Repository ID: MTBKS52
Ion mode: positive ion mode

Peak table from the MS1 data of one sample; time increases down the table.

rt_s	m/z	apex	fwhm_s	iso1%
56	414.048	3.8e1	3	-
56	1067.310	3.4e1	3	-
56	115.040	2.8e1	3	-
57	189.044	2.6e1	4	-
57	152.060	4.1e1	2	-
57	136.067	3.9e1	3	-
58	134.047	2.0e1	6	-
58	1201.238	1.9e1	4	-
58	157.013	3.5e1	8	-
58	776.116	3.1e1	5	78
58	120.064	1.2e1	3	-
59	859.123	3.1e1	3	-
59	843.139	1.8e1	4	-
59	203.053	9.8e0	5	-
60	194.969	7.1e0	3	-
60	602.073	6.1e0	3	-
60	275.995	3.7e1	4	-
60	172.983	7.0e0	4	-
60	171.027	6.0e0	3	-
61	210.945	2.2e1	2	-
61	102.093	1.5e1	15	-
61	174.891	1.6e1	2	-
61	433.021	1.4e1	4	-
61	439.034	9.1e0	4	-
63	229.968	1.9e1	5	-
64	157.016	4.1e1	13	-
64	229.049	4.1e0	5	-
64	185.008	3.8e1	7	-
65	133.058	1.9e1	6	-
65	111.029	7.8e0	7	-
65	320.971	5.1e0	4	-
66	129.020	1.4e1	8	-
66	143.035	1.2e1	6	-
66	138.060	1.1e1	6	-
66	130.970	6.1e0	3	-
67	179.064	4.1e0	4	-
67	334.974	2.1e1	4	-
67	133.068	1.5e1	4	-
67	159.951	9.7e0	3	-
67	217.133	5.5e0	4	-
67	486.044	4.1e0	4	-
68	363.012	1.9e1	6	-
68	305.133	7.1e0	4	-
69	368.000	6.1e0	4	-
70	134.045	5.6e0	5	-
71	348.054	8.1e0	3	-
71	201.091	4.1e0	5	-
72	185.013	2.1e1	5	-
72	130.970	1.4e1	12	-
72	127.045	8.1e0	4	-
72	186.959	6.8e0	5	-
72	346.960	4.1e0	4	-
73	188.962	4.1e0	5	-
73	203.065	4.1e0	6	-
74	130.057	2.0e1	3	-
74	133.066	1.3e1	6	-
74	143.955	8.1e0	5	-
74	643.150	4.1e0	6	-
74	119.090	3.0e0	3	-
74	102.062	6.1e0	4	-
75	174.078	1.3e1	2	-
75	182.972	5.1e0	5	-
75	152.058	2.6e1	4	-
75	157.017	1.8e1	4	-
75	357.933	6.1e0	6	-
77	243.972	7.1e0	3	-
77	128.960	1.4e1	5	-
77	102.092	1.2e1	4	-
78	217.132	3.8e1	3	-
78	161.048	6.5e0	2	-
78	406.965	6.2e0	5	-
78	114.982	5.7e0	3	-
78	105.968	3.5e0	5	-
78	148.062	2.0e1	5	-
78	380.018	5.2e0	3	-
79	364.067	3.4e1	3	-
79	157.016	2.1e1	7	-
79	129.021	1.3e1	5	-
79	143.967	9.1e0	5	-
79	147.075	8.8e0	7	-
80	155.003	1.4e1	4	-
80	111.029	6.4e0	5	-
80	338.980	4.1e0	2	-
81	130.056	1.6e1	5	-
81	149.956	5.1e0	3	-
82	116.073	6.1e0	3	-
82	161.049	6.1e0	3	-
82	320.133	4.1e0	4	-
82	242.990	4.2e1	6	-
83	148.061	1.6e1	3	-
83	185.958	1.1e1	5	-
83	158.969	2.3e1	6	-
83	186.016	7.1e0	4	-
83	142.972	5.1e0	4	-
83	102.058	4.1e0	4	-
84	186.965	1.3e1	4	-
84	128.952	1.5e1	8	-
84	413.951	7.1e0	5	-
85	317.934	6.4e0	3	-
85	139.965	6.1e0	8	-
85	104.055	2.2e1	3	-
85	145.015	1.1e1	4	-
85	147.079	8.1e0	5	-
86	348.074	2.0e1	4	-
87	134.044	7.1e0	4	-
87	357.958	7.1e0	4	-
87	202.961	7.1e0	5	-
88	462.973	2.2e1	5	-
88	123.060	2.1e1	4	-
88	257.954	9.1e0	4	-
88	329.916	6.1e0	5	-
88	189.042	1.5e1	3	-
88	137.053	4.1e0	3	-
88	128.032	4.1e0	4	-
89	452.996	2.6e1	5	-
89	123.010	1.6e1	3	-
90	406.150	3.2e1	3	-
90	436.980	1.3e1	4	-
90	187.111	1.6e1	3	-
91	287.985	3.5e1	6	-
91	288.966	7.1e0	2	-
91	171.024	7.1e0	3	-
91	263.953	1.7e1	3	-
91	335.935	1.7e1	5	-
91	185.032	5.1e0	5	-
92	128.954	1.7e1	5	-
92	275.898	5.1e0	3	-
93	346.134	1.6e1	6	-
93	297.087	4.1e0	4	-
93	256.132	2.7e1	6	-
93	184.999	1.2e1	3	-
93	104.115	9.3e0	5	-
94	113.967	2.5e1	5	-
95	381.074	8.5e0	3	-
95	149.953	4.7e0	4	-
95	130.055	3.8e1	5	-
95	236.951	4.1e0	4	-
96	170.081	1.3e1	5	-
97	102.094	2.1e1	10	-
97	326.967	5.1e0	3	-
97	128.959	1.8e1	5	-
98	228.970	3.1e1	5	-
98	231.978	4.1e0	4	-
98	112.967	4.5e0	4	-
99	104.110	8.8e0	4	-
99	124.052	1.7e1	3	-
99	292.143	1.4e1	5	-
100	277.034	1.1e1	3	-
101	166.065	2.4e1	5	-
101	130.973	2.0e1	4	-
102	155.003	2.1e1	9	-
102	102.095	1.9e1	5	-
102	127.043	1.2e1	4	-
102	524.210	5.1e0	5	-
102	161.057	4.1e0	5	-
102	113.969	2.8e1	4	-
102	147.061	6.1e0	4	-
102	115.040	6.1e0	6	-
102	128.038	3.0e0	5	-
104	143.038	8.1e0	6	-
105	102.054	4.1e0	6	-
106	115.965	4.1e0	4	-
106	130.968	1.5e1	12	-
107	568.116	4.1e0	8	-
108	117.940	9.1e0	5	-
108	348.079	5.1e0	4	-
108	145.940	1.2e1	5	-
109	349.961	4.1e0	4	-
109	330.059	4.3e1	4	-
109	131.061	5.1e0	3	-
110	156.970	4.9e0	4	-
110	115.969	3.0e0	6	-
111	292.026	1.0e1	2	-
111	219.144	6.1e0	4	-
111	153.076	5.1e0	3	-
111	140.996	5.1e0	3	-
111	104.112	7.1e0	7	-
111	107.071	6.6e0	3	-
111	114.966	5.1e0	4	-
112	205.036	1.7e1	3	-
113	229.159	3.5e1	7	-
113	666.066	3.1e1	5	-
113	241.162	2.5e1	8	-
113	298.572	1.6e1	4	60
113	269.168	4.2e1	4	-
113	119.052	3.7e1	3	-
113	538.122	3.2e1	2	-
113	485.121	2.4e1	3	-
113	152.054	1.7e1	5	-
113	243.051	1.0e1	3	-
113	614.988	4.1e0	3	-
114	130.051	3.9e1	11	-
114	241.158	2.4e1	5	-
114	218.963	6.1e0	4	-
114	115.040	4.1e0	3	-
114	102.095	1.4e1	13	-
115	159.041	7.7e0	4	-
115	113.967	3.6e1	12	-
115	130.971	2.0e1	11	-
116	128.954	2.7e1	13	-
